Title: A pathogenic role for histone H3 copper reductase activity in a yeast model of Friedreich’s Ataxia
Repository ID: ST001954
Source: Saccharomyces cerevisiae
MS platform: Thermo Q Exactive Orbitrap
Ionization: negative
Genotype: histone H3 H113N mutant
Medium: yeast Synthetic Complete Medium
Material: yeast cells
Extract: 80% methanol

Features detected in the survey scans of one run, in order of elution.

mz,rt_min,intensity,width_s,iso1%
176.056,3.24,5.4e4,18,-
249.099,3.24,5.4e4,18,-
147.059,3.24,5.4e4,21,-
188.057,3.29,3.2e5,36,-
188.061,3.29,3.1e5,78,-
175.097,3.29,2.7e5,48,-
332.183,3.29,2.5e5,29,-
77.013,3.29,9.5e4,139,-
310.116,3.29,9.1e4,32,-
484.169,3.29,7.1e4,23,-
111.050,3.34,8.2e5,18,-
188.083,3.34,8.0e5,57,-
111.007,3.34,6.3e5,21,-
420.235,3.34,3.6e5,24,20
103.998,3.34,3.5e5,190,-
188.080,3.34,3.1e5,41,-
322.108,3.34,2.4e5,21,-
111.011,3.34,2.0e5,18,-
106.040,3.34,1.8e5,12,-
139.014,3.34,1.5e5,15,-
207.087,3.34,1.3e5,44,-
450.245,3.34,1.2e5,24,-
134.032,3.34,1.0e5,18,-
133.985,3.34,1.0e5,15,-
245.114,3.34,9.3e4,41,-
109.040,3.34,8.9e4,130,-
157.069,3.34,8.6e4,69,-
355.198,3.34,7.5e4,44,-
448.230,3.34,6.3e4,12,-
274.120,3.34,6.2e4,18,-
136.050,3.34,5.7e4,96,-
236.023,3.34,5.7e4,36,-
300.084,3.34,5.7e4,18,-
229.119,3.38,1.2e6,41,10
112.016,3.38,7.8e5,15,-
135.030,3.38,4.8e5,30,-
188.099,3.38,4.3e5,53,-
188.103,3.38,2.8e5,53,-
309.095,3.38,2.7e5,33,-
353.102,3.38,2.6e5,27,-
250.036,3.38,2.4e5,21,-
418.219,3.38,2.0e5,35,-
455.190,3.38,1.9e5,24,-
188.078,3.38,1.7e5,48,-
440.178,3.38,1.7e5,21,-
151.011,3.38,1.7e5,18,-
188.069,3.38,1.5e5,33,-
416.192,3.38,1.3e5,33,-
133.995,3.38,1.1e5,15,-
252.075,3.38,1.1e5,24,-
338.183,3.38,9.6e4,12,-
158.045,3.38,9.4e4,47,-
462.165,3.38,9.3e4,21,-
447.246,3.38,9.2e4,18,-
452.251,3.38,7.9e4,27,-
318.146,3.38,7.7e4,42,-
164.985,3.38,7.4e4,18,-
286.070,3.38,6.7e4,57,-
123.055,3.38,6.5e4,44,-
83.024,3.38,6.3e4,18,-
261.055,3.38,6.1e4,50,-
377.114,3.38,6.1e4,18,-
411.177,3.38,5.1e4,27,-
323.092,3.43,1.5e6,24,11
381.134,3.43,1.2e6,30,16
301.130,3.43,9.9e5,18,17
384.182,3.43,6.2e5,27,-
110.987,3.43,5.3e5,15,-
271.057,3.43,5.1e5,27,12
189.089,3.43,3.1e5,41,-
139.050,3.43,3.0e5,12,-
136.990,3.43,2.5e5,33,-
183.967,3.43,2.5e5,220,-
114.091,3.43,2.1e5,36,-
458.160,3.43,1.8e5,18,-
111.025,3.43,1.6e5,18,-
288.018,3.43,1.6e5,75,-
134.990,3.43,1.2e5,15,-
302.142,3.43,8.9e4,18,-
473.634,3.43,7.1e4,33,-
134.988,3.43,5.4e4,21,-
233.060,3.43,4.2e4,27,-
122.024,3.48,1.5e6,39,6
111.031,3.48,1.0e6,18,-
191.082,3.48,9.4e5,21,11
115.039,3.48,9.4e5,36,6
255.098,3.48,7.8e5,30,-
188.101,3.48,7.2e5,36,-
188.085,3.48,6.3e5,18,-
142.086,3.48,5.4e5,56,9
105.054,3.48,4.4e5,24,-
188.022,3.48,3.8e5,38,-
188.025,3.48,3.2e5,41,-
341.183,3.48,2.9e5,39,17
314.172,3.48,2.0e5,57,-
134.007,3.48,1.3e5,30,-
292.130,3.48,1.3e5,30,-
194.049,3.48,1.3e5,33,-
183.077,3.48,1.3e5,33,-
448.164,3.48,1.1e5,24,-
79.956,3.48,1.0e5,66,-
438.235,3.48,9.5e4,30,-
370.043,3.48,8.8e4,60,-
351.123,3.48,8.3e4,33,-
178.050,3.48,6.4e4,15,-
377.275,3.48,5.9e4,18,-
182.972,3.48,5.4e4,41,-
182.991,3.48,4.5e4,30,-
128.073,3.48,4.5e4,21,-
188.121,3.53,8.4e5,30,9
188.084,3.53,8.0e5,36,-
188.161,3.53,6.1e5,24,-
266.089,3.53,5.7e5,33,15
399.181,3.53,3.2e5,78,-
207.077,3.53,1.8e5,30,-
419.149,3.53,1.7e5,36,-
442.231,3.53,1.1e5,33,-
298.141,3.53,9.6e4,53,-
257.097,3.53,9.2e4,30,-
160.039,3.53,8.2e4,12,-
151.050,3.53,7.1e4,44,-
162.022,3.58,1.4e6,39,6
456.246,3.58,4.3e5,15,-
188.126,3.58,3.0e5,33,-
379.118,3.58,2.6e5,33,-
188.074,3.58,2.0e5,30,-
298.104,3.58,1.4e5,33,-
251.103,3.58,1.4e5,39,-
478.234,3.58,1.2e5,15,-
364.199,3.58,1.1e5,33,-
368.194,3.58,1.1e5,33,-
126.952,3.58,6.7e4,12,-
129.091,3.58,5.4e4,87,-
433.230,3.58,5.3e4,24,-
331.120,3.58,4.8e4,15,-
284.161,3.64,6.2e5,24,14
288.156,3.64,5.1e5,39,17
312.077,3.64,2.4e5,27,-
318.167,3.64,2.3e5,50,-
371.193,3.64,1.8e5,30,-
409.209,3.64,1.7e5,36,-
535.300,3.64,1.4e5,15,-
190.071,3.64,1.1e5,50,-
256.102,3.64,1.0e5,33,-
268.143,3.64,7.4e4,18,-
401.204,3.64,7.2e4,41,-
244.964,3.64,5.0e4,18,-
168.081,3.64,4.2e4,21,-
222.077,3.69,1.4e6,38,12
256.094,3.69,9.5e5,33,-
415.189,3.69,5.9e5,39,-
330.136,3.69,2.3e5,12,-
278.114,3.69,1.8e5,47,-
221.002,3.69,1.7e5,15,-
414.193,3.69,1.7e5,36,-
131.070,3.69,1.5e5,47,-
333.130,3.69,1.1e5,15,-
247.072,3.69,1.1e5,27,-
277.119,3.69,9.6e4,21,-
485.200,3.69,8.0e4,27,-
420.168,3.69,6.4e4,18,-
521.284,3.69,5.3e4,12,-
507.267,3.69,4.4e4,21,-
134.053,3.73,9.3e5,12,-
406.219,3.73,4.6e5,36,16
300.135,3.73,3.5e5,27,29
376.142,3.73,1.6e5,12,-
318.100,3.73,1.3e5,30,-
220.064,3.73,1.2e5,38,-
249.091,3.73,9.5e4,36,-
485.272,3.73,6.6e4,12,-
317.104,3.73,5.5e4,27,-
421.220,3.73,4.8e4,18,-
213.124,3.79,1.2e6,27,11
258.146,3.79,1.1e6,29,12
179.034,3.79,7.4e5,27,9
411.144,3.79,4.5e5,35,18
486.257,3.79,3.0e5,24,25
218.113,3.79,2.1e5,30,-
135.043,3.79,1.7e5,24,-
218.190,3.79,1.4e5,23,-
87.029,3.79,1.2e5,29,-
477.256,3.79,1.1e5,36,-
218.147,3.79,1.1e5,41,-
186.040,3.79,1.0e5,33,-
87.018,3.79,1.0e5,29,-
266.070,3.79,9.2e4,56,-
412.220,3.79,8.8e4,21,-
107.049,3.79,6.5e4,18,-
246.135,3.79,5.0e4,18,-
436.230,3.83,1.3e6,18,14
221.093,3.83,1.2e6,32,-
289.110,3.83,2.6e5,26,25
345.178,3.83,2.4e5,75,-
87.015,3.83,2.2e5,15,-
167.045,3.83,2.0e5,27,-
315.167,3.83,1.9e5,41,-
440.204,3.83,1.9e5,15,-
332.146,3.83,1.3e5,29,-
216.087,3.83,1.3e5,24,-
87.004,3.83,1.1e5,21,-
134.063,3.83,1.0e5,18,-
350.183,3.83,9.3e4,12,-
441.188,3.83,9.2e4,15,-
400.054,3.83,8.2e4,12,-
188.035,3.83,6.9e4,32,-
438.155,3.83,6.5e4,12,-
197.042,3.83,6.0e4,12,-
155.081,3.83,4.0e4,15,-
189.033,3.88,7.2e5,29,-
224.103,3.88,4.5e5,26,-
360.147,3.88,3.4e5,17,17
445.199,3.88,3.1e5,15,22
218.094,3.88,2.5e5,32,-
86.999,3.88,2.4e5,29,-
429.191,3.88,2.3e5,26,-
265.083,3.88,2.2e5,32,-
422.214,3.88,1.8e5,14,-
322.077,3.88,1.6e5,18,-
472.241,3.88,1.6e5,18,-
87.010,3.88,1.5e5,26,-
434.214,3.88,1.4e5,15,-
392.204,3.88,1.3e5,12,-
151.060,3.88,1.2e5,23,-
463.241,3.88,1.2e5,18,-
515.210,3.88,1.1e5,18,-
218.089,3.88,1.0e5,15,-
219.100,3.88,1.0e5,23,-
215.067,3.88,9.4e4,38,-
374.162,3.88,8.9e4,24,-
359.150,3.88,8.0e4,12,-
244.100,3.88,7.3e4,18,-
450.155,3.88,6.7e4,12,-
224.068,3.88,6.6e4,41,-
288.114,3.88,5.6e4,17,-
73.028,3.93,1.0e6,20,-
243.080,3.93,9.5e5,35,11
409.128,3.93,7.2e5,20,19
215.103,3.93,6.3e5,35,11
281.099,3.93,6.1e5,23,-
363.141,3.93,4.7e5,20,15
391.172,3.93,3.0e5,26,-
86.986,3.93,1.9e5,17,-
213.012,3.93,1.8e5,20,-
219.044,3.93,1.7e5,38,-
86.023,3.93,1.6e5,72,-
200.001,3.93,1.5e5,20,-
275.094,3.93,1.3e5,23,-
321.100,3.93,1.2e5,20,-
86.997,3.93,1.1e5,26,-
229.098,3.93,8.5e4,12,-
423.199,3.93,8.2e4,12,-
128.019,3.93,6.5e4,74,-
379.172,3.98,7.5e5,20,18
164.057,3.98,3.6e5,34,-
371.266,3.98,2.9e5,17,-
330.086,3.98,2.6e5,17,-
218.139,3.98,2.5e5,29,-
87.017,3.98,2.2e5,20,-
511.215,3.98,1.8e5,17,-
87.010,3.98,1.8e5,17,-
470.158,3.98,1.7e5,12,-
254.080,3.98,1.6e5,26,-
133.034,3.98,1.5e5,17,-
175.024,3.98,1.5e5,26,-
160.007,3.98,1.3e5,26,-
260.104,3.98,1.1e5,38,-
251.039,3.98,8.5e4,50,-
318.028,3.98,8.5e4,26,-
87.011,3.98,6.6e4,12,-
316.151,3.98,5.6e4,17,-
465.162,4.03,3.9e5,17,-
164.050,4.03,3.5e5,31,-
502.215,4.03,2.1e5,20,-
324.167,4.03,1.8e5,63,-
218.017,4.03,1.5e5,29,-
147.085,4.03,9.2e4,85,-
130.050,4.07,1.6e6,52,-
145.050,4.07,1.4e6,37,-
495.117,4.07,1.1e6,25,19
277.110,4.07,9.8e5,17,-
105.018,4.07,5.2e5,26,-
387.122,4.07,4.5e5,20,-
110.988,4.07,4.1e5,25,-
433.103,4.07,4.0e5,17,19
459.173,4.07,4.0e5,17,-
111.015,4.07,3.9e5,25,-
540.169,4.07,3.5e5,14,-
385.106,4.07,3.1e5,17,-
111.007,4.07,2.9e5,22,-
495.147,4.07,2.7e5,14,-
276.113,4.07,2.4e5,11,-
494.121,4.07,2.3e5,25,-
399.120,4.07,2.1e5,14,-
285.102,4.07,1.7e5,20,-
419.094,4.07,1.6e5,11,-
457.194,4.07,1.5e5,23,-
133.009,4.07,1.5e5,38,-
231.098,4.07,1.1e5,32,-
144.029,4.12,1.5e6,40,6
164.098,4.12,4.3e5,17,-
432.162,4.12,3.0e5,34,-
383.076,4.12,2.7e5,31,-
487.149,4.12,2.4e5,17,-
468.173,4.12,2.2e5,11,-
471.102,4.12,1.9e5,17,-
354.178,4.12,1.8e5,48,-
227.032,4.12,1.6e5,29,-
218.065,4.12,1.2e5,35,-
509.113,4.12,1.2e5,14,-
100.003,4.12,1.1e5,52,-
112.970,4.12,1.1e5,17,-
360.998,4.12,9.5e4,22,-
304.078,4.12,9.3e4,14,-
463.114,4.12,7.6e4,11,-
388.100,4.17,1.6e6,22,18
132.011,4.17,1.2e6,47,-
271.057,4.17,8.0e5,25,-
454.150,4.17,7.9e5,25,12
164.014,4.17,7.1e5,22,-
112.016,4.17,4.5e5,25,-
174.055,4.17,4.2e5,17,-
289.068,4.17,4.1e5,22,-
270.073,4.17,3.9e5,22,-
313.061,4.17,3.6e5,22,-
244.059,4.17,3.3e5,22,-
218.045,4.17,3.2e5,20,-
464.188,4.17,2.7e5,17,-
202.071,4.17,2.7e5,34,-
164.084,4.17,2.6e5,17,-
265.044,4.17,2.6e5,22,-
133.032,4.17,2.0e5,25,-
253.093,4.17,2.0e5,37,-
348.068,4.17,1.5e5,28,-
164.088,4.17,1.5e5,22,-
424.136,4.17,1.4e5,14,-
140.034,4.17,1.3e5,85,-
133.070,4.17,1.2e5,20,-
398.205,4.17,1.1e5,31,-
141.066,4.17,1.1e5,20,-
416.131,4.22,1.6e6,28,20
233.083,4.22,1.4e6,22,11
447.173,4.22,1.3e6,31,19
488.200,4.22,1.1e6,25,22
288.084,4.22,1.1e6,25,14
270.146,4.22,9.6e5,22,14
147.029,4.22,8.8e5,20,-
192.066,4.22,8.3e5,20,-
514.215,4.22,7.9e5,20,27
129.018,4.22,5.7e5,22,-
165.068,4.22,5.6e5,20,-
263.071,4.22,5.1e5,40,-
111.023,4.22,4.6e5,25,-
461.153,4.22,4.3e5,22,-
341.039,4.22,4.0e5,25,-
475.114,4.22,3.8e5,25,-
232.087,4.22,3.5e5,22,-
552.231,4.22,3.3e5,28,29
433.195,4.22,3.0e5,17,-
110.024,4.22,2.8e5,28,-
518.210,4.22,2.8e5,25,-
426.162,4.22,2.6e5,17,-
448.158,4.22,2.5e5,22,-
243.052,4.22,2.5e5,20,-
443.107,4.22,2.1e5,22,-
304.130,4.22,1.8e5,25,-
350.183,4.22,1.8e5,17,-
362.120,4.22,1.8e5,37,-
180.066,4.22,1.7e5,20,-
446.142,4.22,1.6e5,22,-
273.073,4.22,1.3e5,17,-
415.066,4.22,1.2e5,25,-
450.119,4.22,1.1e5,28,-
327.044,4.22,1.0e5,17,-
243.045,4.22,1.0e5,17,-
164.063,4.26,1.0e6,17,-
174.040,4.26,9.2e5,25,-
466.113,4.26,8.3e5,20,18
410.158,4.26,7.7e5,20,-
489.148,4.26,6.7e5,20,-
164.076,4.26,6.1e5,20,-
256.119,4.26,5.1e5,14,-
445.157,4.26,4.6e5,31,31
89.032,4.26,4.3e5,11,-
164.043,4.26,3.8e5,20,-
110.957,4.26,3.8e5,22,-
164.016,4.26,3.8e5,20,-
507.140,4.26,3.7e5,25,-
392.077,4.26,3.4e5,28,-
164.061,4.26,2.9e5,25,-
113.034,4.26,2.6e5,49,-
536.210,4.26,2.5e5,28,-
326.124,4.26,2.4e5,23,-
398.132,4.26,2.3e5,31,-
133.066,4.26,2.2e5,37,-
492.147,4.26,2.2e5,22,-
386.121,4.26,1.8e5,28,-
413.167,4.26,1.7e5,25,-
327.167,4.26,1.7e5,46,-
133.053,4.26,1.7e5,40,-
